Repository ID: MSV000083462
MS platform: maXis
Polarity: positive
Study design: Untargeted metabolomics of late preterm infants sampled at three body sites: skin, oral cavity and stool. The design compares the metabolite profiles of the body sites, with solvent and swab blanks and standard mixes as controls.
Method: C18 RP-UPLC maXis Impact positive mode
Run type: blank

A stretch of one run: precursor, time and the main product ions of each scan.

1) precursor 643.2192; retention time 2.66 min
149.060 11
301.073 7
365.137 100
366.139 17

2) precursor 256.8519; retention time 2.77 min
81.069 24
84.081 15
85.065 7
95.088 5
102.092 100
103.096 5
105.035 18
121.100 6
123.117 40
126.055 4
128.108 6
145.049 44
163.074 7
202.108 36
203.112 5
215.023 6
228.127 6

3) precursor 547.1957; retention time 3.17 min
233.079 14
337.104 100
338.108 21

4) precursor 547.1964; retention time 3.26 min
233.080 17
337.105 100
338.108 21

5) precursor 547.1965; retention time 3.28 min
233.078 14
337.106 100
338.108 20

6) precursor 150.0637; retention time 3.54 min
77.040 34
95.049 32
105.036 100
106.040 10

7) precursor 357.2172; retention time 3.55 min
89.060 4
105.034 83
106.039 4
123.118 5
161.062 4
163.076 100
202.108 9
216.123 15
245.070 7
251.083 4
263.078 4
355.286 5

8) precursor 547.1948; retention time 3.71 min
233.079 14
337.105 100
338.109 21

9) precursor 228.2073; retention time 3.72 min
77.040 5
95.050 10
105.035 100
106.036 6
149.060 92
150.064 6
160.990 5
179.003 10
197.013 20
215.023 31

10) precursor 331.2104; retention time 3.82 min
105.034 26
149.060 100
150.063 12
331.211 19

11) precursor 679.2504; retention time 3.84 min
337.105 45
338.109 10
365.136 100
366.140 23

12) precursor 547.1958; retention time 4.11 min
233.079 14
337.105 100
338.108 25

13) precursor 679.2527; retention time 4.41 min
337.105 51
338.109 11
365.137 100
366.140 22

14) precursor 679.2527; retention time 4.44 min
337.105 53
338.109 10
365.137 100
366.139 23

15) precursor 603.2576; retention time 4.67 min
261.109 26
262.114 6
365.137 100
366.139 22
407.061 5
409.056 7

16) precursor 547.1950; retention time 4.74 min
233.079 14
337.106 100
338.109 21

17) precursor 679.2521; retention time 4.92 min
337.105 50
338.108 10
365.137 100
366.141 23

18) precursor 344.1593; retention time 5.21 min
105.034 25
163.076 22
183.174 4
240.233 100
241.236 18

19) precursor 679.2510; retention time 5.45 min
337.105 50
338.111 8
365.137 100
366.139 23

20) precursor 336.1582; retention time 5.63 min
95.050 4
105.034 18
123.116 11
124.113 55
125.116 4
136.053 100
137.056 5
138.051 23
149.060 21
150.064 10
151.066 6
162.066 7
179.002 9
197.013 7
215.023 20
285.067 4

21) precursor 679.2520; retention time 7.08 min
337.105 45
338.108 9
365.137 100
366.141 19

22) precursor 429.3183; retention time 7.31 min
105.034 8
149.061 11
179.002 4
197.010 5
215.025 10
407.059 7
429.319 100

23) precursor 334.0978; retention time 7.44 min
105.034 33
106.037 4
149.060 100
150.065 9
215.022 5

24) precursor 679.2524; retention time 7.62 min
337.105 48
338.109 12
365.137 100
366.141 25

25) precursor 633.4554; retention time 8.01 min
337.102 11
633.452 100

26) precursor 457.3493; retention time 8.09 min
149.060 13
215.019 4
457.352 100

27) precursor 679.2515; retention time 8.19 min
337.106 51
338.108 9
365.137 100
366.140 21

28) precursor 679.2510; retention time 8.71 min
337.106 53
338.109 9
365.136 100
366.140 18

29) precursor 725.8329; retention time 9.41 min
117.092 7
175.133 5
337.105 7
337.279 5
389.250 9
409.267 9
409.768 5
438.288 6
438.794 6
447.296 9
467.315 7
496.331 5
505.331 8
525.348 5
563.375 6
621.424 9
679.458 7
725.834 100

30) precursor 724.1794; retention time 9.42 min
117.090 50
175.131 71
186.123 75
322.207 59
337.107 73
351.227 68
389.246 67
409.266 82
438.282 74
438.791 62
447.292 81
467.310 75
467.818 53
496.328 61
505.330 100
563.376 59
621.421 62
679.461 49

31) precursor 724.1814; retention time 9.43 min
117.091 59
175.133 82
337.104 77
380.249 50
389.253 81
409.272 76
438.287 99
447.295 100
467.311 82
467.806 48
496.334 82
496.832 55
505.333 50
525.358 48
563.380 50
583.387 51
621.421 91
679.463 61

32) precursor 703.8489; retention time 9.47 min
87.045 11
99.082 7
108.086 7
115.076 8
117.091 17
157.125 6
175.133 13
176.138 5
184.075 10
233.178 7
337.102 11
337.275 12
338.278 5
339.288 6
355.073 4
359.025 6
365.137 100
366.145 23

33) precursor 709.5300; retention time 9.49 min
108.087 11
115.075 5
117.090 12
137.107 8
157.122 8
166.127 5
175.134 12
186.125 4
233.177 6
337.104 5
365.137 100
366.140 29
389.257 4
505.333 5

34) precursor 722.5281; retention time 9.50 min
117.092 77
175.135 56
337.102 41
380.247 58
389.253 64
409.269 100
409.766 56
438.291 74
447.296 80
467.304 72
467.812 51
496.330 82
505.338 49
554.370 47
563.374 52
621.421 56
622.426 42
679.465 50

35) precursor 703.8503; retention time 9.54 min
87.045 5
99.082 5
108.086 9
115.077 6
117.092 23
157.121 6
175.132 17
223.067 5
233.173 8
337.103 7
337.277 10
355.072 6
365.137 100
366.141 17

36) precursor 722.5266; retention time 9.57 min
117.092 95
233.174 50
380.245 69
389.248 64
409.267 83
409.767 44
438.289 100
438.790 62
447.294 78
467.306 100
467.814 55
496.328 81
496.833 44
525.352 67
554.877 48
563.382 44
621.420 67
679.462 52

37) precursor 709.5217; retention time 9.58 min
87.045 7
99.082 6
108.087 14
115.075 5
117.091 13
137.107 5
157.124 6
175.133 9
233.174 6
337.105 4
365.136 100
366.140 17
447.292 6
505.336 5
621.415 5

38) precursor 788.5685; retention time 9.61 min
87.045 6
99.082 5
108.087 14
115.076 6
117.092 16
137.106 7
157.122 9
166.127 7
175.133 14
176.137 4
184.073 100
185.077 13
186.122 5
233.176 10
291.219 4
337.107 11
389.250 4
621.417 6

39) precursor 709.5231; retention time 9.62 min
87.045 5
99.078 5
108.086 14
115.076 7
117.091 18
137.108 9
157.123 6
166.127 4
175.133 11
186.124 5
233.174 7
365.136 100
366.138 20
429.280 4
447.293 5

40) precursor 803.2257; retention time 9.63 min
117.092 11
175.133 10
186.124 7
233.174 10
380.249 10
409.264 7
438.290 11
447.296 10
467.307 12
467.811 9
496.331 10
505.340 7
525.354 9
563.374 9
679.460 8
737.502 11
795.534 8
803.225 100

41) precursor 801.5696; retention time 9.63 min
117.092 90
157.122 53
175.133 63
380.245 81
389.255 53
409.269 68
438.287 85
447.292 80
467.307 58
496.333 100
496.834 53
505.333 98
525.358 56
525.853 72
554.371 51
583.401 54
738.510 51
795.537 77

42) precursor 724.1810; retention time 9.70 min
117.091 100
175.133 68
380.249 60
389.251 64
409.268 66
438.289 95
438.791 58
447.294 76
467.310 87
467.813 56
496.333 52
505.334 73
525.351 48
525.848 47
554.373 47
563.379 73
621.421 61
679.462 86

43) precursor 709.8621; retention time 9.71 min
87.044 8
99.080 5
108.086 18
115.077 8
117.092 15
137.108 12
157.123 6
175.135 18
195.151 5
233.176 9
337.105 6
365.136 100
366.140 28
367.142 5
447.295 8
505.331 5
563.376 6
621.422 4

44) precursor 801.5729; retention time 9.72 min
117.092 69
175.132 67
186.125 49
233.174 45
337.102 41
409.268 55
438.292 100
447.294 66
467.308 66
467.813 61
496.336 52
505.337 41
525.351 67
554.373 43
583.396 53
621.418 42
679.459 44
795.544 62

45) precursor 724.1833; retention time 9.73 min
99.080 42
117.090 70
175.134 53
233.174 54
351.226 56
380.247 67
389.251 73
409.266 80
438.289 79
438.787 63
447.294 100
467.311 71
496.331 82
505.333 72
525.352 55
563.379 65
621.420 87
679.459 84

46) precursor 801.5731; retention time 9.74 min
117.092 60
157.107 34
175.134 50
186.125 48
233.175 33
389.256 43
409.264 50
438.289 100
447.292 43
467.307 60
467.814 43
496.331 48
505.337 56
525.356 49
554.372 36
554.873 33
737.499 45
795.544 42

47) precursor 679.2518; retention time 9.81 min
337.106 48
338.109 9
365.136 100
366.139 20

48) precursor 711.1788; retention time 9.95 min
87.044 19
108.088 19
115.076 15
117.092 38
137.106 14
166.128 17
175.134 23
233.175 20
337.107 16
365.136 100
366.140 71
367.144 11
389.249 12
447.289 8
505.336 12
563.372 12
621.413 8
679.462 7

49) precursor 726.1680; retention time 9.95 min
99.082 9
115.076 10
117.091 15
175.134 13
380.248 8
389.252 9
409.271 13
438.285 13
438.790 11
447.292 12
467.306 14
496.329 11
505.339 10
554.370 8
563.379 10
583.395 10
679.462 13
726.166 100

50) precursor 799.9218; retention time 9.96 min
117.091 74
175.133 61
380.249 56
409.268 59
438.291 61
447.295 49
467.309 100
496.330 76
496.829 69
525.350 51
525.856 43
554.372 50
554.874 49
563.382 47
612.419 51
621.421 43
737.502 49
795.541 49

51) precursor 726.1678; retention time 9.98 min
117.092 17
157.124 11
175.135 13
233.175 8
337.106 7
380.247 10
389.253 12
409.264 16
438.288 15
447.294 14
467.309 15
496.330 10
505.332 10
525.352 10
583.395 8
621.416 8
679.455 10
726.167 100

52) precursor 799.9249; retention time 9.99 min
117.090 37
157.123 46
175.133 45
186.124 45
380.247 37
389.253 44
409.269 50
438.290 80
438.791 37
447.296 62
467.312 100
467.811 62
496.332 75
525.353 53
525.854 37
554.373 66
621.420 37
737.499 50

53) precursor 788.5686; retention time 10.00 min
87.044 21
99.080 26
108.086 69
115.076 31
117.091 100
137.108 41
157.123 38
166.128 18
175.133 71
184.074 59
186.128 17
195.150 16
233.175 38
337.105 20
505.335 31
563.375 32
621.422 25
679.460 19

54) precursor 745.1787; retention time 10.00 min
117.093 16
157.123 7
184.074 16
233.175 6
337.104 20
365.138 7
409.267 11
438.289 7
447.297 11
467.311 12
496.333 9
505.336 6
554.371 6
563.382 6
621.419 6
679.463 8
737.507 9
745.181 100

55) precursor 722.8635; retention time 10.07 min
87.045 42
99.082 48
108.087 40
117.090 95
157.123 41
175.134 100
233.177 43
337.103 50
351.224 45
365.142 35
380.244 70
409.269 34
438.288 67
447.289 41
467.307 44
525.359 39
621.415 46
679.461 52

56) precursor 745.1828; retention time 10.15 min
117.091 7
175.134 11
380.249 8
389.250 7
409.268 12
438.290 10
447.292 9
467.313 10
496.329 10
496.834 7
505.337 10
525.356 10
554.372 7
554.874 6
563.375 9
679.461 10
737.507 9
745.181 100

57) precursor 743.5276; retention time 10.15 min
117.091 100
175.134 76
215.143 52
380.248 76
389.253 67
409.266 72
438.289 92
438.792 74
447.293 95
467.310 85
467.815 67
496.330 82
554.372 52
563.380 70
621.417 67
679.463 83
737.506 61
738.500 55

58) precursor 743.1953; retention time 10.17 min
117.090 100
175.133 72
186.125 64
380.247 66
389.254 83
409.266 86
438.290 75
447.295 91
467.315 98
467.814 58
496.333 77
496.829 68
505.337 86
554.375 71
563.380 87
621.420 91
679.460 84
737.503 82

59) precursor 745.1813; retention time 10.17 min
117.091 6
175.133 6
380.246 6
389.253 8
409.266 7
438.286 12
447.293 8
467.312 10
467.818 5
496.331 9
505.340 7
525.353 9
525.857 5
563.379 7
621.420 6
679.458 6
737.498 8
745.182 100

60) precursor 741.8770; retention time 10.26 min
117.092 100
175.135 82
233.176 44
380.247 48
389.252 78
409.270 75
438.289 98
438.790 54
447.294 84
467.313 87
496.329 70
496.830 41
525.349 66
554.375 52
563.375 51
621.417 53
679.463 67
737.500 72

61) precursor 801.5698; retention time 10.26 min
99.083 47
117.091 100
157.122 45
175.135 70
186.125 43
438.286 50
447.296 61
467.310 82
467.811 56
496.332 47
505.337 46
525.362 48
525.854 43
554.376 51
737.499 45
744.843 56
745.179 65
745.515 62

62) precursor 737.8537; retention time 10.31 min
115.076 46
117.091 100
157.122 48
175.133 94
186.125 46
233.175 60
380.248 40
389.253 80
409.269 58
438.288 87
447.294 89
467.309 73
496.327 60
505.335 74
525.354 45
563.380 62
621.418 67
679.458 65

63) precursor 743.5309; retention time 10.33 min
117.091 57
175.133 54
380.248 54
389.251 50
409.269 69
438.291 100
447.293 72
467.311 57
467.814 52
496.331 48
496.836 43
505.335 56
525.353 51
554.372 44
563.376 54
621.422 57
679.461 71
737.504 63

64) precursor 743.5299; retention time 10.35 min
117.092 100
157.122 44
175.133 65
186.125 58
380.248 53
389.252 71
409.268 85
438.288 97
447.293 91
467.308 80
467.814 40
496.332 72
505.335 83
525.354 83
563.377 65
621.415 64
679.462 52
737.502 94

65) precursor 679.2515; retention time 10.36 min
337.105 44
338.108 9
365.137 100
366.141 20
367.143 4

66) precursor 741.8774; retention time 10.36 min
117.091 96
175.134 71
233.173 58
380.243 65
389.252 67
409.269 82
438.286 95
447.294 81
467.310 100
467.811 58
496.333 87
505.335 58
525.353 65
554.372 60
563.375 54
621.421 81
679.463 69
737.502 97

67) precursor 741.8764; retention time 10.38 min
117.092 78
175.134 84
233.176 58
380.244 53
389.249 76
409.269 88
409.772 50
438.289 100
438.792 49
447.294 92
467.309 87
496.331 91
505.335 74
525.351 88
563.378 68
621.418 69
679.462 78
737.502 75

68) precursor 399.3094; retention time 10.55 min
115.966 6
116.973 10
117.960 8
133.977 11
399.307 100

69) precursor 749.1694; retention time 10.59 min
117.091 5
157.124 6
175.133 10
232.114 5
233.174 4
261.135 5
447.290 7
621.418 4
679.459 6
737.502 5
745.185 17
745.514 100
745.848 64
746.184 36
746.518 8

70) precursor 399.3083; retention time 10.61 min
115.965 17
117.961 6
133.979 6
149.061 5
163.077 6
379.318 7
397.296 6
399.308 100

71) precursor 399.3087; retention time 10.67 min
115.965 10
116.972 7
133.974 12
149.061 5
163.074 10
399.309 100

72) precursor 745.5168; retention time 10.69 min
99.081 13
117.091 26
157.122 15
175.134 25
186.124 14
380.244 16
409.269 25
409.770 16
447.292 25
467.313 14
496.329 23
505.338 13
554.374 15
563.370 15
583.396 14
679.462 15
737.504 27
745.515 100

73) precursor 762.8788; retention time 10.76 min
117.091 100
157.123 50
175.133 63
186.123 75
233.177 71
380.244 52
389.250 59
438.292 87
447.293 90
467.313 67
467.810 50
496.330 54
505.335 84
525.355 46
563.379 69
621.421 53
737.501 85
738.514 48

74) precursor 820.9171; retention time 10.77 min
115.076 40
117.091 100
157.123 49
175.134 56
215.148 35
233.174 39
409.272 40
447.294 60
467.312 52
496.331 69
505.339 40
525.357 42
525.851 38
554.373 41
621.420 45
679.459 51
737.508 35
795.543 41
